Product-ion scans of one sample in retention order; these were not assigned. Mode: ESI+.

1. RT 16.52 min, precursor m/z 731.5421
304.2998 325
362.3050 236
552.5145 255
553.5184 134
559.5060 266
560.5131 130
561.5188 137
570.5222 579
571.5262 206
587.5203 188
588.5334 999
589.5366 462
590.5380 167
660.5316 241

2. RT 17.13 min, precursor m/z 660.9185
180.0419 93
261.2572 162
263.2729 88
279.2683 282
280.2689 89
281.2823 116
297.2799 107
395.2553 270
396.2584 123
519.5083 87
521.4926 160
617.4884 999
618.4926 366
619.4946 147

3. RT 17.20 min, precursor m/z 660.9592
173.0224 118
261.2572 91
263.2727 78
279.2687 424
280.2700 75
281.2809 103
297.2797 119
369.2380 73
377.2407 73
395.2542 280
617.4890 999
618.4943 378
619.4975 118
650.5148 99

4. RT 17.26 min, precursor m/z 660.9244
173.0210 137
221.2269 107
263.2752 70
279.2677 463
280.2725 107
281.2852 101
297.2784 133
395.2548 231
396.2560 103
519.5159 82
521.4930 73
617.4877 999
618.4899 436
619.4960 144

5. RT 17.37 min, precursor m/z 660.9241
173.0200 91
261.2577 88
263.2737 93
279.2684 326
280.2707 104
281.2822 137
297.2791 152
301.1399 50
393.2381 50
395.2539 307
396.2580 84
617.4880 999
618.4921 422
619.4930 125

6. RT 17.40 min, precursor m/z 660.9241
173.0206 125
261.2575 152
263.2729 130
279.2684 481
280.2722 89
281.2828 159
297.2788 147
341.3039 120
359.3163 109
381.2946 118
395.2546 448
617.4880 999
618.4930 511
619.4951 133

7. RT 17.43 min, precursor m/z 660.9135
173.0219 88
263.2713 162
279.2671 348
281.2827 97
297.2776 150
359.3155 95
381.2981 99
395.2543 455
396.2573 94
519.5095 94
521.4879 83
522.4944 76
617.4894 999
618.4922 408

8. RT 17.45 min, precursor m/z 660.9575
173.0201 126
180.0374 72
261.2554 139
263.2734 74
279.2665 358
280.2739 80
297.2786 131
377.2421 67
395.2541 388
396.2541 128
617.4882 999
618.4921 337
619.4941 69
650.5090 83

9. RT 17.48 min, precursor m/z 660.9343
173.0206 93
263.2726 107
279.2672 255
280.2709 57
281.2829 58
297.2782 155
369.2354 61
377.2462 57
395.2542 336
396.2596 68
397.2626 58
617.4885 999
618.4929 368
619.4953 75

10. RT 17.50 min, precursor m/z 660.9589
179.1806 93
261.2575 64
263.2711 65
279.2670 342
280.2708 68
281.2846 102
297.2790 102
395.2560 300
396.2566 117
617.4885 999
618.4925 431
619.4962 118
634.5232 78
636.5292 73

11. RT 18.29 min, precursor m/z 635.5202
269.2827 146
285.2796 37
360.2368 33
383.2541 41
593.4901 140
594.4857 44
613.5386 30
622.5178 116
623.5217 38
635.5198 999

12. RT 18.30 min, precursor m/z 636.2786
269.2828 999
270.2882 388
285.2793 251
383.2559 271
495.4708 317
495.5111 197
593.4883 819
594.4885 237
622.5133 414
623.5197 378

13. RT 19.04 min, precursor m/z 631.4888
337.2730 48
593.4975 54
599.5003 55
622.5157 60
631.4887 999

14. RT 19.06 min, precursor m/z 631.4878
337.2737 56
499.5064 36
599.5026 54
622.5151 52
623.5270 50
631.4876 999

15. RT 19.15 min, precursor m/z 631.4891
261.2190 39
269.2853 43
337.2716 200
338.2742 70
545.4028 40
593.4894 45
599.5017 115
600.5088 54
631.4886 999

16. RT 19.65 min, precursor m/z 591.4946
590.5081 44
591.4933 999

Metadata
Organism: Sorangium cellulosum
Mass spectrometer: maXis 4G
Study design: Method development for SPL-MS2, a data acquisition approach for LC-MS2 of myxobacterial extracts, compared with standard auto-MS2. Two Sorangium cellulosum strains were grown in several media, and extracts pooled from three biological replicates were measured in technical triplicate, together with medium blanks.
Extract: culture extract
Method: SPL-MS2
Medium: A medium
Strain: So ce38
Dataset: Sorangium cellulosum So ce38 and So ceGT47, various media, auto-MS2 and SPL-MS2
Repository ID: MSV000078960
